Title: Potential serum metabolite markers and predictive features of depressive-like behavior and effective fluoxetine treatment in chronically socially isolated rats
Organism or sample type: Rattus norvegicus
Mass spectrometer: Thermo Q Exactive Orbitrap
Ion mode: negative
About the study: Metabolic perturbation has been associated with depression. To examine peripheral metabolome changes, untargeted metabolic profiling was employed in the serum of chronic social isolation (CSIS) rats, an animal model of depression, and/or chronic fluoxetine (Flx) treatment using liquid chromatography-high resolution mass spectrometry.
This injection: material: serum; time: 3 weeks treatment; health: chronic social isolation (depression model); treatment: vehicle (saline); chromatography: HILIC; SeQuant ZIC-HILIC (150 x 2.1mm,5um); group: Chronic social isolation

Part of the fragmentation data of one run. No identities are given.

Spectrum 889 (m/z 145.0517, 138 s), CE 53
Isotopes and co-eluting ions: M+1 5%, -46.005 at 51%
m 10-30%:
73.9006, 81.0346
vs above 70% of base peak:
83.0508, 101.0618

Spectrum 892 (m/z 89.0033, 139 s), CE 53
s 30-70%:
87.0093
vs above 70% of base peak:
71.0139

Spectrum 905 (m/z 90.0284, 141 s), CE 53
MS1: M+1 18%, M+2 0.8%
w below 10%:
72.0173, 80.9149, 88.0129
vs above 70% of base peak:
90.0285

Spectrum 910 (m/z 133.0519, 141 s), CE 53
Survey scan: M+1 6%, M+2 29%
s 30-70%:
89.0251, 91.9710, 107.0514
vs above 70% of base peak:
91.9761, 99.9268

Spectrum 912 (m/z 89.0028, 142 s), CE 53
s 30-70%:
87.0092
vs above 70% of base peak:
71.0139

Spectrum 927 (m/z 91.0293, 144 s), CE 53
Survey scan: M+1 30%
w below 10%:
56.5265, 67.8690
vs above 70% of base peak:
91.0294

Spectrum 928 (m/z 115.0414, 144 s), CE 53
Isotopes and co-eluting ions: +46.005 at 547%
vs above 70% of base peak:
51.1393, 54.7843, 57.3862, 62.1829, 68.1481, 68.4468, 70.5760, 91.9738, 105.2447, 111.4720, 115.0418

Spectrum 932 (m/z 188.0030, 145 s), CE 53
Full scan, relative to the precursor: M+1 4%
w below 10%:
91.9748, 116.0518, 146.1501
m 10-30%:
107.0388
s 30-70%:
188.0025
vs above 70% of base peak:
79.9577, 108.0468

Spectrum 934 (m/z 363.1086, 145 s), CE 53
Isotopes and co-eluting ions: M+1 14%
m 10-30%:
80.9656, 157.0457, 173.8526, 302.3666
vs above 70% of base peak:
79.9578

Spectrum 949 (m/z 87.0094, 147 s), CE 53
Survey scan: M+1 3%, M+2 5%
m 10-30%:
55.6363, 59.0135, 59.3959, 70.6008
vs above 70% of base peak:
87.0093

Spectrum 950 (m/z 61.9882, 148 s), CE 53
vs above 70% of base peak:
61.9883

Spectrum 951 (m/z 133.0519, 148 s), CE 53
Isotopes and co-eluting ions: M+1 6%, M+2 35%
w below 10%:
102.9740
m 10-30%:
57.0344, 71.0139, 72.9933, 75.0091, 87.0095, 87.0458
s 30-70%:
69.0347
vs above 70% of base peak:
133.0521

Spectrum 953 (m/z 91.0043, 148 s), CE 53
vs above 70% of base peak:
50.3209, 58.2305, 60.8422, 67.4828, 68.2789, 73.1429, 87.5859

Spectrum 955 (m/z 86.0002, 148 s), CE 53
m 10-30%:
74.5943, 77.3503, 79.2216, 79.7639
vs above 70% of base peak:
85.9998

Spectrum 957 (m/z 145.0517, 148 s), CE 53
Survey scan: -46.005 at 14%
s 30-70%:
74.9658, 113.9770
vs above 70% of base peak:
74.0252, 91.9764, 102.0571

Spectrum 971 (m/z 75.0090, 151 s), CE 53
w below 10%:
61.9731, 62.3991
vs above 70% of base peak:
75.0090

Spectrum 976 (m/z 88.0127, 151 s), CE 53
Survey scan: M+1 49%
vs above 70% of base peak:
50.7738, 57.3339, 65.0266, 66.3671, 79.2801

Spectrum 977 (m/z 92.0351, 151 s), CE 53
m 10-30%:
50.0677, 66.0950, 72.1053
vs above 70% of base peak:
92.0351

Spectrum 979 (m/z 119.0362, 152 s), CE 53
m 10-30%:
101.0140
s 30-70%:
75.0092
vs above 70% of base peak:
72.9933, 119.0364

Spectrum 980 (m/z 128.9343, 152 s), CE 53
s 30-70%:
57.2966
vs above 70% of base peak:
51.5352, 60.7421, 71.1698, 83.0098, 97.3807, 109.1684

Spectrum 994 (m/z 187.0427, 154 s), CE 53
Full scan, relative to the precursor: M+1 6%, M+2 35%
w below 10%:
60.4342, 63.4533, 65.0159, 76.6024, 79.1410, 84.3281, 88.3361, 89.2022, 104.7798
s 30-70%:
187.0427
vs above 70% of base peak:
115.0222

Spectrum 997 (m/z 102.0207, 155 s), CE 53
s 30-70%:
55.1884, 67.7234
vs above 70% of base peak:
102.0208

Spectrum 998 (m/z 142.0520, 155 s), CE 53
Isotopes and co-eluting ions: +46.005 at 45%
s 30-70%:
91.9724, 91.9778
vs above 70% of base peak:
98.0257, 142.0523

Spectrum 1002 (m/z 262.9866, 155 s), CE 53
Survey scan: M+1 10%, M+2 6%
m 10-30%:
56.9555, 56.9619
s 30-70%:
55.0186, 71.0503, 79.9578, 178.2033, 183.0296, 262.9851
vs above 70% of base peak:
139.0415

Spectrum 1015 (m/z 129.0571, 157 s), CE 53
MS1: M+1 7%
m 10-30%:
53.9363
s 30-70%:
52.0616, 98.8971
vs above 70% of base peak:
129.0575

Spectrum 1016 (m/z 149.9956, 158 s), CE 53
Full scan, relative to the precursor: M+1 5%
s 30-70%:
55.9628, 124.0312
vs above 70% of base peak:
106.0059, 149.9958

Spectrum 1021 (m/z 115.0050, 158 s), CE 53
vs above 70% of base peak:
54.0841, 61.1158, 71.0139, 75.1968, 91.9731

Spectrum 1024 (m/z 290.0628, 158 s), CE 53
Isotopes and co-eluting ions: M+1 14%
s 30-70%:
57.8363, 66.9127
vs above 70% of base peak:
91.9760

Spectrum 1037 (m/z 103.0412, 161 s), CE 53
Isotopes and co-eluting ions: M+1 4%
m 10-30%:
73.0297
s 30-70%:
57.0345, 59.0138
vs above 70% of base peak:
103.0412

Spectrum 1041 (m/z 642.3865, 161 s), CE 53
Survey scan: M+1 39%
w below 10%:
57.0220, 148.0018, 151.1156, 151.8182, 169.9771, 191.0455, 255.0407, 411.4713
m 10-30%:
91.9731, 403.3594, 579.3915
vs above 70% of base peak:
61.9883

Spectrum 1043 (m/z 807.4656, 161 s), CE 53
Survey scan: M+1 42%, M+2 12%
s 30-70%:
59.0136, 71.0139, 140.1058, 145.9665
vs above 70% of base peak:
403.3597, 579.3906

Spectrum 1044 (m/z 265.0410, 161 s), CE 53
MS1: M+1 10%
s 30-70%:
51.5549, 53.1304, 59.7765, 64.1816, 68.6670, 69.7371, 73.8620, 123.7613, 197.5168, 231.0023
vs above 70% of base peak:
91.9750, 96.9609

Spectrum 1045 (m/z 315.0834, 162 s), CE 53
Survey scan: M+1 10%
s 30-70%:
89.0198, 89.9268, 275.9788, 298.1757
vs above 70% of base peak:
91.9750

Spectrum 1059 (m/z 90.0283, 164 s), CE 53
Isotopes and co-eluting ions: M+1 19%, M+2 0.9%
w below 10%:
51.1487, 56.8499, 72.0172, 73.5873, 83.4430
vs above 70% of base peak:
90.0285

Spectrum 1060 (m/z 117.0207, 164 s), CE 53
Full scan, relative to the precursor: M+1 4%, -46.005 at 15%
m 10-30%:
55.0187, 71.0504, 99.9269, 117.0207
vs above 70% of base peak:
73.0296

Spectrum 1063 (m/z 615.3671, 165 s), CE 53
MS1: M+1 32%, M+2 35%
m 10-30%:
110.1431, 122.1352, 145.0321, 257.2137, 368.8336
s 30-70%:
91.9720, 91.9769, 403.3574
vs above 70% of base peak:
579.3913

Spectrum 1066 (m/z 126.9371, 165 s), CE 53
s 30-70%:
59.9024, 71.0269
vs above 70% of base peak:
82.9466

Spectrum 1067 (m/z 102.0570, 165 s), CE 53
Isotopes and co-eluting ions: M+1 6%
w below 10%:
55.9792
s 30-70%:
73.0297
vs above 70% of base peak:
102.0573

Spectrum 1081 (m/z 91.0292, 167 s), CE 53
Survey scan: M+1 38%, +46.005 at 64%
w below 10%:
63.6832
m 10-30%:
71.7096, 79.5663
vs above 70% of base peak:
91.0292

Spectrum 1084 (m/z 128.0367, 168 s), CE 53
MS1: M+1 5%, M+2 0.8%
w below 10%:
76.5009, 82.0303, 95.9877, 115.7363
vs above 70% of base peak:
128.0367

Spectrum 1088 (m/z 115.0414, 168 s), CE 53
m 10-30%:
61.9633, 112.9684
s 30-70%:
91.9755
vs above 70% of base peak:
71.0140

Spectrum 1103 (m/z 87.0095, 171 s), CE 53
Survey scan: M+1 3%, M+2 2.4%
w below 10%:
62.6739, 62.9807, 70.5834, 84.9433
vs above 70% of base peak:
87.0095

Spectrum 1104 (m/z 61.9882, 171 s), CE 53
vs above 70% of base peak:
61.9883

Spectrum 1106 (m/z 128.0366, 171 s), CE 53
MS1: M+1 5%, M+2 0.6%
s 30-70%:
56.5932, 57.7326, 70.7511, 91.9744
vs above 70% of base peak:
84.9438

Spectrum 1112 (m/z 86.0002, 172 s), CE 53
m 10-30%:
63.9447, 74.4132, 76.7784, 77.2424
vs above 70% of base peak:
86.0002

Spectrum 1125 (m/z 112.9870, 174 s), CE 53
m 10-30%:
60.9677, 73.4871, 92.5415
vs above 70% of base peak:
68.9958

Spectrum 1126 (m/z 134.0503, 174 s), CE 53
w below 10%:
50.9969, 63.0080, 91.9774
vs above 70% of base peak:
134.0502

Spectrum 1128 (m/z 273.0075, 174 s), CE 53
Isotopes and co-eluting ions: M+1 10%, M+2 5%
w below 10%:
58.0553, 91.9765, 98.9569, 137.0257, 139.0420, 180.0341
m 10-30%:
136.0440, 149.0618, 195.0570
s 30-70%:
133.0307, 178.0279
vs above 70% of base peak:
134.0387, 193.0515

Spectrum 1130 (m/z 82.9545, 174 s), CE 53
m 10-30%:
66.9592
vs above 70% of base peak:
82.9547

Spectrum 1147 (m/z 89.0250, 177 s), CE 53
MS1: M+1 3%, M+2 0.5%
w below 10%:
71.0140, 87.0095
vs above 70% of base peak:
89.0251

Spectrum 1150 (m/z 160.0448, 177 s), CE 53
w below 10%:
58.0297, 88.0791, 118.0307, 118.0525, 140.0033
vs above 70% of base peak:
160.0416

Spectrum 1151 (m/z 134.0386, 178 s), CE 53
vs above 70% of base peak:
91.9721, 91.9771, 134.0394

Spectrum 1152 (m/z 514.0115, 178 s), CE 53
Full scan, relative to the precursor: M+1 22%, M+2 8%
m 10-30%:
65.0212
s 30-70%:
134.0388, 145.1547, 160.0417, 170.9926, 187.8900, 240.9361, 273.0077
vs above 70% of base peak:
193.0515

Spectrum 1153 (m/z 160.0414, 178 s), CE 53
w below 10%:
58.0297, 91.9742, 92.0516
vs above 70% of base peak:
160.0416

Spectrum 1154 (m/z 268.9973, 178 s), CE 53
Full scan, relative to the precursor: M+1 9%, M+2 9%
m 10-30%:
58.0058, 91.9729, 96.9614, 99.9265, 117.9170, 121.1604, 131.9676, 136.0783, 164.1696, 174.0175, 232.0273, 238.8245
s 30-70%:
99.0099, 129.0209, 268.9978
vs above 70% of base peak:
189.0416

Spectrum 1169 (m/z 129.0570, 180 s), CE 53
s 30-70%:
54.0480, 66.9795
vs above 70% of base peak:
83.0338

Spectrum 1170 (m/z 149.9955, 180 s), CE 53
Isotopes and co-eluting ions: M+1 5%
s 30-70%:
51.3447, 53.1951, 53.7033, 80.8134, 85.4877, 89.9301, 115.2041, 129.5788
vs above 70% of base peak:
91.9724, 106.0060

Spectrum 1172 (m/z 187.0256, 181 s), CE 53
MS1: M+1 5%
m 10-30%:
99.0461, 132.1374
vs above 70% of base peak:
115.0222, 125.0258

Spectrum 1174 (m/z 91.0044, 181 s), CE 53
vs above 70% of base peak:
52.9912, 63.4363, 65.3693, 69.9032, 86.6718

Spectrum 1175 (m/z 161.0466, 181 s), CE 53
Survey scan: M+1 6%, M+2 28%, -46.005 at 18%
vs above 70% of base peak:
53.7830, 66.7443, 67.2910, 103.0820

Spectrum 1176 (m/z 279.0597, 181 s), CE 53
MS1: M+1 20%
w below 10%:
68.9796, 83.9780, 211.1449
m 10-30%:
155.9428, 165.8061, 169.0164, 279.0588
vs above 70% of base peak:
128.0368

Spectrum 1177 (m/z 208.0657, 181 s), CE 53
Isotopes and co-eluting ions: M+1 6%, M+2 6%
w below 10%:
106.9824, 205.9181
m 10-30%:
80.9656
s 30-70%:
208.0652
vs above 70% of base peak:
79.9577

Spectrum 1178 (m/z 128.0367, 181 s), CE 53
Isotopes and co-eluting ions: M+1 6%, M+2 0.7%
vs above 70% of base peak:
61.5467, 63.0989, 71.2517, 71.2556, 90.9389, 99.5169, 99.8646
